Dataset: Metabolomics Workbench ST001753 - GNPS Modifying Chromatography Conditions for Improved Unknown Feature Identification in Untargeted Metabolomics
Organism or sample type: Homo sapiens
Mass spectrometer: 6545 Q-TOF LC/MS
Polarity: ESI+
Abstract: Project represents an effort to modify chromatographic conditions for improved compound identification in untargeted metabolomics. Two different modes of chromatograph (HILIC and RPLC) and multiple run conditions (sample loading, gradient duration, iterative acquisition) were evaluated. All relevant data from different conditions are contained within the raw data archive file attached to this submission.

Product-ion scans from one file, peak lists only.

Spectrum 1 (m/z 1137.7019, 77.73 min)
104.1073; 18 | 105.1092; 9 | 126.0856; 16 | 147.0796; 7 | 164.8183; 5 | 207.2088; 7 | 248.1199; 6 | 300.1404; 7 | 349.2401; 17 | 465.3746; 5 | 502.0423; 5 | 524.3625; 11 | 546.3530; 100 | 547.0414; 8 | 547.3563; 40 | 584.2708; 8 | 613.3453; 9 | 627.2638; 6 | 672.4146; 11 | 699.4243; 5 | 701.2647; 11 | 707.2983; 5 | 797.2299; 9 | 816.4258; 5 | 988.6097; 8 | 1004.1885; 7 | 1037.5052; 6 | 1069.7117; 28 | 1071.7120; 5 | 1106.5024; 5 | 1115.6686; 5 | 1128.5209; 8 | 1128.6130; 5 | 1130.2657; 10 | 1132.2351; 28 | 1137.6989; 73

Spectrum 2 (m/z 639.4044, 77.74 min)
124.9999; 4 | 184.0725; 100 | 185.0757; 17 | 583.2504; 4 | 639.4038; 43

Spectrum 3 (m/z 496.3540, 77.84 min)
86.0976; 8 | 104.1069; 100 | 105.1102; 4 | 124.9998; 4 | 184.0723; 79 | 319.2579; 5 | 478.3286; 6

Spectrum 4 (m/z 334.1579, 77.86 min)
43.0193; 37 | 83.0861; 44 | 109.9833; 37 | 113.9743; 43 | 135.9963; 44 | 137.0041; 36 | 141.9727; 77 | 142.0020; 25 | 144.9916; 30 | 147.9964; 100 | 149.0020; 29 | 151.0130; 37 | 151.9872; 29 | 162.9800; 28 | 164.0290; 46 | 165.0371; 53 | 168.9935; 81 | 183.0061; 33 | 201.0317; 30 | 210.0330; 56 | 218.0742; 24 | 221.0507; 31 | 223.0434; 41 | 263.0694; 39 | 264.0703; 25 | 271.0897; 40 | 275.0755; 71 | 277.0817; 43 | 289.0879; 53 | 291.1003; 66 | 303.0984; 53 | 307.1345; 24 | 317.0914; 58 | 331.1332; 27 | 332.1442; 45 | 332.1617; 50

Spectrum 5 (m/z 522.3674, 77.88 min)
104.1066; 81 | 117.0707; 3 | 124.9991; 4 | 147.1151; 8 | 180.1456; 5 | 184.0724; 100 | 189.1608; 3 | 198.0886; 4 | 206.2000; 3 | 273.2510; 4 | 326.2345; 4 | 329.2842; 5 | 332.2624; 5 | 339.2498; 19 | 339.2914; 5 | 340.2523; 37 | 405.2846; 3 | 478.2833; 4 | 490.3614; 3 | 491.7889; 5 | 504.3474; 11 | 506.3558; 3 | 522.3597; 56

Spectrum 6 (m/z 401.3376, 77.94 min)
57.0690; 11 | 67.0539; 17 | 69.0708; 23 | 81.0708; 21 | 95.0857; 27 | 97.0646; 88 | 97.0998; 13 | 107.0499; 19 | 109.0648; 100 | 131.0855; 12 | 132.0879; 10 | 133.1023; 10 | 135.1186; 10 | 145.0981; 9 | 161.1304; 10 | 177.1279; 24 | 187.1458; 8 | 203.1400; 10 | 204.0435; 10 | 219.1702; 21 | 223.2036; 14 | 249.2162; 13 | 252.9830; 10 | 277.2132; 10 | 279.2269; 11 | 302.1290; 8 | 305.2343; 9 | 307.2420; 9 | 309.7893; 13 | 313.2502; 12 | 318.2517; 10 | 338.8281; 10 | 365.3157; 20 | 369.2000; 8 | 383.3264; 36 | 401.3411; 52

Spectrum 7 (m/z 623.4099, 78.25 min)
86.0965; 3 | 104.1066; 4 | 184.0727; 100 | 185.0752; 17 | 283.0155; 3 | 443.2519; 4 | 623.4106; 50

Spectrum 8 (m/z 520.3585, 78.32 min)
83.0855; 3 | 85.0300; 4 | 85.1022; 3 | 97.1005; 5 | 100.1140; 4 | 104.1075; 39 | 123.1176; 5 | 132.0874; 4 | 137.1230; 5 | 139.1120; 4 | 142.9369; 4 | 163.1487; 3 | 166.0585; 4 | 171.1137; 3 | 184.0729; 100 | 185.0733; 3 | 191.1389; 5 | 199.1467; 5 | 221.1506; 4 | 233.1792; 3 | 258.2323; 6 | 309.2224; 3 | 315.1994; 4 | 339.2460; 6 | 346.2829; 6 | 347.2869; 4 | 365.2965; 6 | 375.2859; 3 | 449.3416; 3 | 461.2513; 8 | 475.2982; 3 | 485.3967; 5 | 489.3543; 7 | 502.3271; 6 | 502.3913; 6 | 502.4912; 5

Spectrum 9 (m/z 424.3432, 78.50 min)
57.0704; 39 | 81.0699; 74 | 93.0694; 60 | 95.0852; 58 | 97.0998; 59 | 99.0806; 34 | 105.0672; 51 | 119.0859; 47 | 121.1010; 100 | 123.1147; 32 | 133.0997; 49 | 135.0790; 41 | 137.1300; 42 | 143.1027; 49 | 145.1007; 42 | 155.1042; 37 | 157.0134; 43 | 157.0983; 42 | 162.0978; 31 | 163.1480; 43 | 177.1625; 37 | 184.0150; 33 | 184.0735; 34 | 212.0479; 50 | 217.1946; 72 | 227.1728; 35 | 262.0662; 40 | 266.2536; 34 | 297.2554; 40 | 315.2647; 78 | 370.3123; 43 | 371.2908; 79 | 378.3450; 97 | 388.3257; 45 | 389.3355; 46 | 390.3179; 38

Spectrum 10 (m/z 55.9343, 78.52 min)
40.0273; 6 | 41.0263; 2 | 55.9350; 100

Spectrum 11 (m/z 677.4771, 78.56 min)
85.0818; 3 | 86.0949; 3 | 184.0713; 32 | 185.0775; 2 | 257.2244; 3 | 267.1997; 1 | 351.2369; 2 | 352.1487; 2 | 353.1476; 2 | 381.2033; 1 | 431.2650; 1 | 487.3290; 1 | 490.2828; 1 | 494.3440; 2 | 509.2206; 1 | 571.7228; 2 | 618.3423; 2 | 642.3864; 1 | 642.5208; 1 | 645.3049; 2 | 645.4372; 2 | 659.4561; 1 | 660.5593; 1 | 677.4783; 100

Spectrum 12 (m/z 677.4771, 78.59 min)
140.1150; 1 | 184.0725; 47 | 185.0771; 7 | 301.2445; 2 | 335.2521; 1 | 421.2563; 2 | 449.2624; 1 | 489.3205; 2 | 503.2871; 2 | 531.2778; 2 | 605.2115; 1 | 615.4049; 2 | 637.3856; 3 | 645.3964; 2 | 645.4272; 2 | 659.1542; 3 | 659.3654; 1 | 677.4746; 100

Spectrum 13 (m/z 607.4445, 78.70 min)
104.1065; 37 | 121.0999; 35 | 125.0574; 31 | 140.0691; 32 | 170.0035; 42 | 179.0501; 38 | 184.0190; 41 | 184.0752; 37 | 241.0891; 53 | 249.0200; 30 | 281.9978; 31 | 291.2273; 31 | 293.2071; 48 | 310.1649; 60 | 311.1634; 91 | 322.2753; 32 | 324.1169; 33 | 337.1885; 29 | 409.2970; 35 | 418.3297; 33 | 448.1741; 29 | 457.3256; 29 | 461.3557; 30 | 462.2618; 43 | 475.3420; 30 | 491.3716; 35 | 492.3354; 29 | 502.1205; 34 | 510.5341; 57 | 548.3747; 40 | 550.2839; 45 | 553.4265; 94 | 561.4484; 32 | 571.4343; 100 | 575.3896; 75 | 589.4355; 69

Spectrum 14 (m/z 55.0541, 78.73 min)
51.0239; 100 | 51.0496; 4

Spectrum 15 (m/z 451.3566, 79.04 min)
57.0694; 10 | 64.9760; 4 | 67.0544; 3 | 71.0856; 3 | 82.0719; 5 | 85.0622; 3 | 94.0722; 4 | 97.1025; 4 | 109.1010; 4 | 111.1171; 3 | 132.0872; 3 | 137.1306; 5 | 151.0725; 3 | 163.1456; 3 | 169.0829; 38 | 170.0865; 4 | 179.1399; 3 | 184.0689; 5 | 187.1496; 3 | 189.1627; 5 | 193.1904; 4 | 217.0502; 3 | 253.1751; 5 | 307.2565; 4 | 323.2538; 100 | 324.2567; 10 | 331.2250; 4 | 389.3419; 4 | 415.3525; 7 | 419.2567; 3 | 433.3629; 4

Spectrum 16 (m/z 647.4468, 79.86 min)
95.0832; 2 | 100.1142; 3 | 107.0834; 2 | 147.9928; 1 | 184.0728; 17 | 253.0917; 2 | 288.2042; 2 | 291.1953; 2 | 299.1348; 2 | 321.2373; 3 | 321.2757; 2 | 351.1398; 2 | 351.1786; 2 | 367.2111; 4 | 411.2832; 2 | 416.3528; 2 | 428.1792; 2 | 430.3655; 2 | 444.2455; 1 | 456.3420; 2 | 457.3008; 2 | 457.3661; 2 | 459.3500; 2 | 487.3750; 2 | 489.3606; 3 | 503.2767; 1 | 547.3549; 3 | 583.2432; 2 | 584.4653; 1 | 601.4849; 2 | 611.4396; 1 | 615.2642; 2 | 615.4349; 2 | 629.4310; 4 | 630.4428; 3 | 647.4476; 100

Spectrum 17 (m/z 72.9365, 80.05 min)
43.0387; 9 | 44.0492; 15 | 45.0458; 10 | 55.9351; 100 | 57.0568; 8 | 70.0667; 7 | 72.9369; 49

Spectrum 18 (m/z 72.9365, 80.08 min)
42.0336; 36 | 43.0356; 13 | 44.0136; 20 | 44.0507; 18 | 44.9981; 28 | 45.2491; 3 | 55.9349; 93 | 58.0646; 20 | 72.9371; 100

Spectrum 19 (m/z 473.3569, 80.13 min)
123.1160; 12 | 135.1140; 18 | 138.1348; 14 | 146.9801; 7 | 161.1284; 10 | 167.0639; 7 | 169.1202; 14 | 184.0729; 11 | 185.0812; 7 | 187.1448; 12 | 191.1778; 8 | 195.0997; 8 | 209.1521; 11 | 221.1478; 8 | 222.0838; 15 | 225.1810; 15 | 247.1673; 10 | 277.1442; 9 | 281.2262; 12 | 285.2157; 8 | 287.1970; 11 | 289.2033; 13 | 301.2469; 9 | 303.1938; 7 | 327.2254; 18 | 336.2307; 9 | 337.2875; 9 | 339.2458; 10 | 343.2599; 7 | 375.3150; 8 | 381.3087; 13 | 411.3363; 8 | 437.3392; 15 | 455.3044; 7 | 455.3474; 9 | 473.3524; 100

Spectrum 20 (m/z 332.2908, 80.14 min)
43.0527; 17 | 71.0862; 33 | 91.0530; 20 | 93.0713; 18 | 95.0567; 14 | 109.1004; 100 | 112.1207; 27 | 132.0863; 44 | 148.1170; 14 | 149.0874; 37 | 162.0440; 4 | 182.8826; 21 | 187.1063; 11 | 189.1581; 17 | 192.1113; 46 | 200.0223; 13 | 201.9006; 15 | 203.1000; 35 | 226.1735; 13 | 248.0799; 21 | 299.1257; 17 | 299.9164; 10 | 300.1441; 27 | 314.9639; 4 | 325.7628; 5 | 330.1208; 10 | 332.2924; 43

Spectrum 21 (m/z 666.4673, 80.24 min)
184.0724; 100 | 500.1757; 4 | 515.1978; 6 | 516.2074; 21 | 635.2459; 5 | 666.4644; 35

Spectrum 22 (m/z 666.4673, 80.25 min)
45.0343; 3 | 124.9995; 3 | 184.0728; 100 | 185.0742; 12 | 186.0784; 7 | 353.2309; 3 | 500.1728; 8 | 514.1948; 3 | 515.1927; 5 | 516.2109; 32 | 635.2436; 6 | 666.4625; 51

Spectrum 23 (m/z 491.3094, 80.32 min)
44.0501; 2 | 83.0835; 1 | 88.9775; 1 | 89.9690; 6 | 93.0695; 1 | 103.9831; 2 | 116.9936; 2 | 129.0920; 1 | 136.9872; 1 | 146.1085; 2 | 175.1433; 2 | 189.1623; 1 | 193.1190; 1 | 210.1192; 2 | 211.0707; 1 | 211.1312; 5 | 212.0751; 4 | 239.1617; 2 | 267.1313; 6 | 267.1894; 2 | 268.1393; 34 | 269.1459; 29 | 285.2534; 2 | 301.2108; 2 | 301.2495; 1 | 303.2275; 3 | 321.2388; 4 | 324.1978; 2 | 346.2835; 1 | 401.3104; 2 | 437.3395; 2 | 447.3643; 2 | 473.3610; 3 | 473.3880; 2 | 477.1833; 1 | 491.3098; 100

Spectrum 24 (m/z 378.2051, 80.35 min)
71.0872; 4 | 126.9818; 3 | 149.0226; 16 | 150.0253; 7 | 221.0598; 3 | 234.0668; 7 | 239.0689; 4 | 262.0970; 3 | 305.2325; 7 | 335.1647; 23 | 337.1805; 100 | 338.1836; 8 | 346.9756; 3

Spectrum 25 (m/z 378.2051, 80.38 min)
46.0649; 4 | 57.0703; 3 | 83.0764; 5 | 95.0873; 3 | 120.0877; 3 | 131.0030; 3 | 133.9802; 4 | 149.0205; 6 | 206.0378; 3 | 209.0507; 3 | 217.0644; 4 | 225.0555; 3 | 234.0690; 6 | 245.1557; 5 | 250.2559; 3 | 262.1011; 5 | 333.1490; 3 | 335.1664; 28 | 336.1658; 3 | 337.1809; 100 | 338.1831; 12

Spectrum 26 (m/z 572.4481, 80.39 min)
83.0826; 4 | 98.9818; 3 | 125.0976; 4 | 179.1423; 28 | 180.1450; 3 | 239.1627; 100 | 240.1676; 4 | 263.2341; 3 | 281.2480; 5 | 513.2878; 5 | 555.3060; 4 | 555.4388; 4

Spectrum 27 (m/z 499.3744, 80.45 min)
40.9609; 15 | 69.0700; 8 | 105.1087; 12 | 109.1019; 14 | 123.1053; 7 | 126.0630; 9 | 131.0819; 11 | 172.9863; 7 | 182.1606; 10 | 187.1449; 8 | 219.1363; 10 | 222.0299; 17 | 268.1279; 7 | 274.2584; 21 | 277.1096; 10 | 277.1555; 8 | 292.2069; 9 | 305.2460; 11 | 307.2633; 11 | 321.2724; 11 | 323.2657; 7 | 329.2481; 9 | 353.3124; 12 | 357.2729; 13 | 375.2400; 9 | 408.2305; 18 | 417.3188; 7 | 426.1409; 8 | 428.3556; 14 | 433.3672; 9 | 445.3949; 11 | 455.3526; 21 | 459.1084; 17 | 463.3531; 23 | 481.3583; 15 | 499.3748; 100

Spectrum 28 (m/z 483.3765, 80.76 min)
45.0538; 42 | 71.0846; 76 | 81.0704; 30 | 109.1010; 100 | 111.1149; 31 | 139.1108; 31 | 147.1177; 54 | 161.1310; 45 | 171.0989; 54 | 173.1285; 46 | 215.0907; 33 | 219.1950; 41 | 223.1672; 32 | 226.1499; 54 | 231.2023; 30 | 240.2307; 41 | 271.2356; 31 | 279.2278; 70 | 279.2621; 56 | 329.1756; 37 | 331.2578; 49 | 337.2814; 47 | 340.2508; 63 | 387.2913; 38 | 389.3354; 39 | 403.3604; 57 | 419.3872; 71 | 429.3690; 59 | 430.3813; 34 | 431.3507; 31 | 444.3869; 31 | 447.3809; 50 | 448.3401; 33 | 455.3920; 42 | 465.3779; 67 | 474.8406; 42

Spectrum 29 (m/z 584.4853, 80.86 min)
46.0657; 100 | 47.0686; 3 | 74.0964; 4 | 299.1369; 10 | 361.2296; 32 | 566.3831; 16 | 567.3851; 4

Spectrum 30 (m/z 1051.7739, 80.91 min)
491.3693; 5 | 513.3512; 22 | 561.4070; 6 | 565.3852; 7 | 583.3925; 100 | 584.3970; 7 | 1051.7653; 15

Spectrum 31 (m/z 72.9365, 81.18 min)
43.0158; 15 | 44.0131; 31 | 44.0497; 19 | 55.0539; 21 | 55.9347; 100 | 56.0496; 21 | 72.9374; 85

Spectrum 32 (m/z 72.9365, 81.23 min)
43.0178; 9 | 44.0503; 43 | 44.9968; 6 | 55.0536; 14 | 55.9350; 100 | 72.9374; 91

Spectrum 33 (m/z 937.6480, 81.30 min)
184.0736; 12 | 435.3424; 7 | 443.0091; 3 | 451.3421; 7 | 456.7567; 14 | 469.2377; 12 | 469.3272; 43 | 491.3097; 100 | 492.2277; 3 | 492.3083; 19 | 513.3483; 21 | 609.0756; 12 | 713.4313; 3 | 878.4230; 4 | 919.1658; 5

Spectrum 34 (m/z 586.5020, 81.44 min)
46.0655; 100 | 74.0965; 4 | 267.1943; 3 | 281.2442; 10 | 300.1408; 3 | 361.2296; 10 | 362.2335; 8 | 551.4465; 4

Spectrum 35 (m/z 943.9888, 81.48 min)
295.0990; 10 | 324.1922; 26 | 440.7651; 12 | 451.2611; 7 | 451.6798; 3 | 472.7021; 4 | 475.3047; 8 | 475.3758; 14 | 477.4037; 12 | 493.3669; 16 | 495.2753; 20 | 495.3398; 4 | 505.3741; 6 | 518.3163; 6 | 519.2869; 13 | 519.3154; 9 | 580.3913; 8 | 591.3735; 13 | 605.3953; 23 | 663.4532; 5 | 680.4006; 10 | 740.3348; 11 | 755.5241; 3 | 784.4343; 7 | 808.1519; 26 | 861.6240; 6 | 875.5127; 9 | 876.5067; 4 | 877.9076; 6 | 885.4638; 17 | 897.1168; 22 | 898.5717; 9 | 908.6816; 10 | 927.5900; 16 | 928.4239; 13 | 943.9889; 100

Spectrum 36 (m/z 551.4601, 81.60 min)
41.0394; 3 | 46.0655; 4 | 57.0691; 3 | 67.0525; 5 | 86.0952; 4 | 95.0844; 4 | 99.0802; 8 | 104.1069; 100 | 124.1215; 4 | 137.1293; 3 | 166.0579; 3 | 167.1078; 4 | 171.1024; 5 | 184.0725; 75 | 203.1729; 3 | 223.1654; 5 | 233.1526; 4 | 251.1980; 4 | 279.2301; 4 | 289.2106; 3 | 333.2700; 3 | 375.2516; 3 | 383.3290; 3 | 401.3397; 6 | 403.3580; 4 | 497.4337; 10 | 499.3764; 3 | 515.3279; 4 | 515.4080; 10 | 515.4388; 7 | 533.3968; 4 | 533.4584; 8 | 534.3890; 13

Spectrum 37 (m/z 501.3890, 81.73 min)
67.0542; 12 | 69.0694; 6 | 71.0856; 11 | 81.0694; 11 | 97.1003; 17 | 104.1067; 10 | 113.0592; 6 | 141.9683; 9 | 153.1276; 6 | 159.1179; 6 | 163.1454; 9 | 169.1043; 8 | 201.1238; 7 | 203.1767; 8 | 209.1559; 6 | 217.1935; 12 | 263.1645; 8 | 269.2258; 7 | 277.0864; 7 | 280.1683; 7 | 285.2166; 7 | 291.2111; 6 | 293.2497; 7 | 311.1741; 6 | 331.1316; 7 | 345.2276; 8 | 360.1762; 5 | 370.3172; 11 | 403.2876; 9 | 404.2817; 6 | 437.3316; 5 | 457.3547; 8 | 465.3714; 7 | 483.2645; 6 | 483.3750; 15 | 501.3872; 100

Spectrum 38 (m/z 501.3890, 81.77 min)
69.0335; 8 | 91.0536; 8 | 95.0835; 9 | 97.1008; 6 | 111.0779; 8 | 121.1025; 5 | 146.9798; 6 | 147.1172; 6 | 165.0089; 6 | 193.1503; 6 | 194.1600; 9 | 235.0545; 12 | 251.1971; 5 | 259.2375; 6 | 261.1812; 6 | 281.2204; 9 | 289.2092; 5 | 289.2584; 6 | 300.2820; 5 | 309.2587; 5 | 317.2419; 7 | 325.2871; 5 | 331.2608; 6 | 335.2150; 7 | 339.2509; 6 | 361.2787; 5 | 377.2900; 5 | 387.1891; 5 | 402.3747; 5 | 411.4612; 6 | 441.3785; 5 | 466.3290; 6 | 470.3630; 9 | 483.3460; 14 | 483.3793; 8 | 501.3887; 100

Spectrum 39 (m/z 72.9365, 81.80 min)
42.0333; 4 | 43.0177; 11 | 44.0487; 25 | 44.9968; 5 | 53.9397; 2 | 55.0548; 20 | 55.9341; 52 | 55.9568; 9 | 71.0727; 8 | 72.9368; 100

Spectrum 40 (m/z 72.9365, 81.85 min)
42.0344; 11 | 44.0504; 50 | 44.9907; 6 | 55.0545; 16 | 55.9347; 46 | 56.0494; 16 | 71.0704; 8 | 72.9377; 100
